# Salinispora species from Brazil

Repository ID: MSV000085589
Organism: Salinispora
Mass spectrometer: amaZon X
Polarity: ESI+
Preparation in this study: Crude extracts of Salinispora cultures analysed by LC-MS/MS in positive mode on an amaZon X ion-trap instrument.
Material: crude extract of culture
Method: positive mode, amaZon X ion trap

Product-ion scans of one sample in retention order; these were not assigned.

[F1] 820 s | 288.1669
top [> 50 %]: 269.046,278.812. high [20–50 %]: 202.960,227.210,278.955. mid [5–20 %]: 221.019,241.084,270.086,273.927.

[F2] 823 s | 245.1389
top [> 50 %]: 217.095. mid [5–20 %]: 215.021,228.053. low [≤ 5 %]: 200.076.

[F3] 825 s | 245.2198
top [> 50 %]: 217.089. mid [5–20 %]: 217.290,218.147.

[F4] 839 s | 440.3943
top [> 50 %]: 211.078. high [20–50 %]: 212.153,335.666,344.131,387.165. mid [5–20 %]: 213.117,231.009,248.054,250.024,280.179,296.023,322.149,327.121,335.148,345.152,346.117,346.359,350.981,352.210,354.179,356.124,386.776,387.784,404.055,415.217,416.224,423.336,424.086. low [≤ 5 %]: 204.148,238.085,289.086,347.149,351.760,356.710,388.429,422.151.

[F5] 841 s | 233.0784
top [> 50 %]: 233.023.

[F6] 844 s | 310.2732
top [> 50 %]: 235.836. high [20–50 %]: 254.023,274.242.

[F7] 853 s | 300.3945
top [> 50 %]: 282.090. mid [5–20 %]: 282.225,283.066. low [≤ 5 %]: 255.148,273.274.

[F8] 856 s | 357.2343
top [> 50 %]: 227.016,283.023,339.081. mid [5–20 %]: 228.006,237.046,255.053,339.249,340.137. low [≤ 5 %]: 224.014,227.234,284.043.

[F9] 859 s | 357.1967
top [> 50 %]: 227.057,283.064,339.131. mid [5–20 %]: 228.079,284.148,340.131. low [≤ 5 %]: 313.117,339.330.

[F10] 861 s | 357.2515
top [> 50 %]: 283.035,339.062. high [20–50 %]: 227.062. mid [5–20 %]: 227.986,236.983,255.011,339.217,340.090. low [≤ 5 %]: 320.148.

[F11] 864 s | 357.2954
top [> 50 %]: 227.059,283.052,339.106. mid [5–20 %]: 228.054,237.042,255.025,284.037,340.105. low [≤ 5 %]: 283.207,309.125.

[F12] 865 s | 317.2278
top [> 50 %]: 261.061. high [20–50 %]: 215.012. mid [5–20 %]: 243.146,244.086,256.148,287.094. low [≤ 5 %]: 200.085,201.013,215.991,225.124,231.148,238.930,274.049,299.211.

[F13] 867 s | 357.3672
top [> 50 %]: 227.054,283.045,339.123. mid [5–20 %]: 236.955,255.002,267.097,284.024. low [≤ 5 %]: 209.941,228.037,340.026.

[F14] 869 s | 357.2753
top [> 50 %]: 283.042,339.085. high [20–50 %]: 227.004,255.054. mid [5–20 %]: 237.125,284.055,339.280,340.151. low [≤ 5 %]: 228.020,256.086,301.212,309.117.

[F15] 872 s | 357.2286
top [> 50 %]: 283.067,339.126. high [20–50 %]: 227.036. mid [5–20 %]: 228.045,255.113,309.101,340.116. low [≤ 5 %]: 236.955.

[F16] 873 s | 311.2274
top [> 50 %]: 283.119. mid [5–20 %]: 205.034,225.055,251.960,255.211,266.086,269.992,284.148,293.028,294.030. low [≤ 5 %]: 253.117,293.172.

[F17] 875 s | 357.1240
top [> 50 %]: 226.998,283.065,339.087. mid [5–20 %]: 210.929,228.033,255.040,260.871,285.054,293.105,296.023,338.239,339.286,340.096,347.183. low [≤ 5 %]: 229.085,237.028,267.023,277.961,284.001,309.125.

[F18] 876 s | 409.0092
top [> 50 %]: 391.134. high [20–50 %]: 229.080,365.137. mid [5–20 %]: 202.927,214.066,230.069,247.115,258.090,272.947,309.201,323.098,324.088,360.117,363.131,366.228,366.992,373.136,376.108,377.046,390.147,391.319,392.099. low [≤ 5 %]: 203.184,221.054,231.148,237.023,249.054,263.992,290.093,295.041,300.076,311.056,340.023,363.972,372.027,390.297.

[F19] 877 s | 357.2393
top [> 50 %]: 227.033,283.044,339.135. mid [5–20 %]: 284.055,309.142,321.222,327.117,340.041. low [≤ 5 %]: 217.117,236.959,246.024,254.024,254.773,276.242,278.899,325.263,329.117,340.274.

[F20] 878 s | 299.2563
top [> 50 %]: 267.085,281.207. high [20–50 %]: 239.050,257.055,263.086,280.336. mid [5–20 %]: 204.114,206.022,221.117,279.210,282.176,283.929.

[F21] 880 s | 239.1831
top [> 50 %]: 220.024.

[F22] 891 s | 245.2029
top [> 50 %]: 217.146.

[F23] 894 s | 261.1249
top [> 50 %]: 201.075,216.085,244.086. high [20–50 %]: 216.976,234.054,245.148. mid [5–20 %]: 201.980.

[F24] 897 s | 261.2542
top [> 50 %]: 232.929,244.028. high [20–50 %]: 203.073,217.930,229.071. mid [5–20 %]: 201.054,201.866,216.016. low [≤ 5 %]: 204.017,220.021.

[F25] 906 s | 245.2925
top [> 50 %]: 217.085.

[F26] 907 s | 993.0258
top [> 50 %]: 318.054,456.180,493.086,623.244,848.503,934.494,946.149,969.874. high [20–50 %]: 317.085,411.117,423.125,445.180,472.180,733.087,747.904,748.153,749.027,780.180,788.024,806.217,809.148,817.307,825.119,838.152,844.938,848.992,890.117,904.211,957.445. mid [5–20 %]: 327.023,354.023,533.961,842.467,894.144,920.238,933.384.

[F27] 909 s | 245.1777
top [> 50 %]: 217.109.

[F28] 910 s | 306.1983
top [> 50 %]: 244.054,250.023,278.148,279.086,288.180,303.148. high [20–50 %]: 231.991.

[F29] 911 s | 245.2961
top [> 50 %]: 217.069. mid [5–20 %]: 200.051.

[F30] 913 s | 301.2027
top [> 50 %]: 201.054,216.078,257.056,281.988,283.054,283.963.

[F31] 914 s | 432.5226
top [> 50 %]: 251.170. high [20–50 %]: 414.359. mid [5–20 %]: 209.961,210.961,218.055,223.179,224.057,225.148,231.054,232.117,236.123,245.961,252.107,255.086,269.141,280.960,309.243,314.960,334.180,348.117,374.929,378.242,415.081. low [≤ 5 %]: 208.117,209.053,213.149,222.179,227.117,249.087,252.961,351.055,396.054,396.300.

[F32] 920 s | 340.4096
top [> 50 %]: 210.071,276.698,331.217. high [20–50 %]: 227.164,277.206,331.711. mid [5–20 %]: 209.127,211.054,228.179,229.242,259.210,284.242,286.242,297.148,304.223,308.054,322.187,322.345,323.107,326.304,326.711,332.211. low [≤ 5 %]: 280.114,282.054,296.023,323.268.

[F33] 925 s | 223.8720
top [> 50 %]: 204.906.

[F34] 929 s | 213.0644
top [> 50 %]: 213.117.

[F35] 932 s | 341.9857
top [> 50 %]: 241.031,281.022,282.065,323.092. high [20–50 %]: 218.045,266.930,277.212,283.069,313.085,325.085,327.054. mid [5–20 %]: 203.116,205.960,209.959,213.051,214.023,227.055,228.116,233.023,235.147,242.023,247.148,253.148,255.085,256.078,259.105,269.055,296.835,308.960,309.992,313.961,323.923,324.192,330.085. low [≤ 5 %]: 322.194.

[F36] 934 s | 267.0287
top [> 50 %]: 237.043. high [20–50 %]: 207.971,208.827,209.003,231.023. mid [5–20 %]: 238.148,248.060. low [≤ 5 %]: 254.925.

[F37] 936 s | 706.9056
top [> 50 %]: 398.347,560.444. high [20–50 %]: 561.411. mid [5–20 %]: 380.342,399.344,560.581. low [≤ 5 %]: 366.300.

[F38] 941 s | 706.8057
top [> 50 %]: 398.347,560.422. high [20–50 %]: 561.418. mid [5–20 %]: 380.375,560.565. low [≤ 5 %]: 399.352.

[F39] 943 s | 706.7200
top [> 50 %]: 398.369,560.419. high [20–50 %]: 561.407. mid [5–20 %]: 380.315,399.355,560.563.

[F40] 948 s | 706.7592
top [> 50 %]: 398.353,560.433. high [20–50 %]: 561.424. mid [5–20 %]: 380.351,399.353,560.582. low [≤ 5 %]: 366.328,381.406.
